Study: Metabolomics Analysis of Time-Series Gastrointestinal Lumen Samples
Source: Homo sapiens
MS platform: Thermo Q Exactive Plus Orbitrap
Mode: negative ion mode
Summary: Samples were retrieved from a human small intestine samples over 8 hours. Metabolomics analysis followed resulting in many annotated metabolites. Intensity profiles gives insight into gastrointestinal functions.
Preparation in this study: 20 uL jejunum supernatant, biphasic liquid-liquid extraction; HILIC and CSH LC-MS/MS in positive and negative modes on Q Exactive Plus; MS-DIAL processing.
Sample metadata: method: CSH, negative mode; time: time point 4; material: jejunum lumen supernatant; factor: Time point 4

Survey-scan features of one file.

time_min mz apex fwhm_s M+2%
10.05 141.0154 2.7e7 5 -
10.05 212.1331 1.4e6 3 -
10.06 212.0143 1.2e6 5 -
10.10 212.0831 3.4e6 3 -
10.17 212.1329 1.2e6 3 -
10.19 212.1283 1.4e6 3 -
10.27 141.0154 2.8e7 6 -
10.28 212.0177 1.6e6 11 -
10.30 214.0790 1.0e6 44 -
10.32 212.1311 1.5e6 3 -
10.35 212.0162 1.6e6 9 -
10.36 212.1330 1.4e6 3 -
10.38 212.1281 1.3e6 4 -
10.40 126.9997 4.8e6 5 -
10.40 217.0018 4.0e6 268 -
10.40 212.1335 1.1e6 2 -
10.45 126.9997 4.2e6 3 -
10.54 212.0149 1.4e6 6 -
10.54 212.1281 1.3e6 4 -
10.56 212.0211 7.0e5 7 -
10.60 212.0187 1.5e6 11 -
10.61 126.9997 4.2e6 3 -
10.64 212.1280 1.4e6 6 -
10.67 126.9997 4.5e6 6 -
10.69 212.0154 1.5e6 6 -
10.76 212.0187 1.5e6 15 3
10.83 141.0154 3.3e7 19 -
10.83 126.9997 4.6e6 6 -
10.90 126.9997 4.6e6 2 -
10.96 212.1308 1.6e6 41 -
10.99 212.0202 1.2e6 4 -
10.99 126.9997 4.7e6 7 -
11.02 141.0154 3.4e7 13 -
11.04 212.0153 1.4e6 4 -
11.07 212.0195 1.4e6 2 -
11.07 126.9997 4.7e6 8 -
11.07 214.0791 1.0e6 54 -
11.08 212.0150 1.3e6 2 -
11.13 212.1318 1.6e6 4 -
11.14 299.0052 9.2e5 203 -
11.15 141.0154 3.5e7 2 -
11.17 212.0182 1.5e6 7 -
11.20 141.0154 3.4e7 7 -
11.21 214.0795 9.8e5 15 -
11.22 212.0152 1.4e6 4 -
11.25 234.9746 9.3e5 235 -
11.25 212.0210 7.6e5 4 -
11.26 126.9999 4.9e6 3 -
11.30 276.9908 7.4e5 121 -
11.31 212.1334 1.2e6 5 -
11.34 212.0184 1.5e6 12 -
11.36 141.0154 3.4e7 5 -
11.43 212.1298 1.6e6 19 -
11.44 373.0093 1.8e6 98 -
11.46 358.9939 1.1e6 141 -
11.47 214.0800 9.1e5 6 -
11.48 212.0199 1.4e6 3 -
11.48 212.1330 1.3e6 11 -
11.50 126.9999 4.4e6 3 -
11.50 212.1300 1.5e6 4 -
11.57 141.0154 3.7e7 17 -
11.57 455.0123 7.4e5 84 -
11.59 212.1283 1.5e6 5 -
11.60 387.0250 1.8e6 94 -
11.62 212.0166 1.5e6 5 -
11.64 126.9997 4.9e6 10 -
11.64 291.0066 1.9e6 127 -
11.65 209.0033 1.0e6 143 -
11.69 126.9997 5.0e6 4 -
11.71 440.9965 6.1e5 77 -
11.74 491.3580 1.3e6 26 17
11.75 377.2717 7.1e6 23 5
11.75 212.1307 1.7e6 9 -
11.75 419.3186 1.3e6 32 -
11.77 141.0154 3.9e7 10 -
11.77 212.0188 1.6e6 2 -
11.77 230.0479 6.6e5 9 -
11.80 391.2874 3.6e7 24 2
11.80 505.3737 9.1e6 8 7
11.80 463.3268 5.7e6 7 7
11.80 244.0637 1.8e6 17 -
11.80 358.1501 1.6e6 7 4
11.80 184.0422 1.4e6 24 6
11.80 166.0315 9.0e5 11 -
11.80 449.3111 8.8e5 20 -
11.80 331.2662 6.8e5 12 -
11.81 155.0003 8.8e5 257 -
11.82 212.1275 1.3e6 5 -
11.83 212.0160 1.6e6 29 -
11.83 212.1339 1.0e6 3 -
11.87 141.0154 3.3e7 3 -
11.93 126.9997 3.3e6 4 -
11.98 141.0154 3.5e7 10 -
11.98 212.1323 1.4e6 4 -
12.00 212.0197 1.4e6 4 -
12.01 126.9997 2.6e6 3 -
12.05 126.9997 2.6e6 8 -
12.06 369.2394 1.2e6 47 -
12.07 141.0154 2.8e7 4 -
12.11 214.0799 7.9e5 3 -
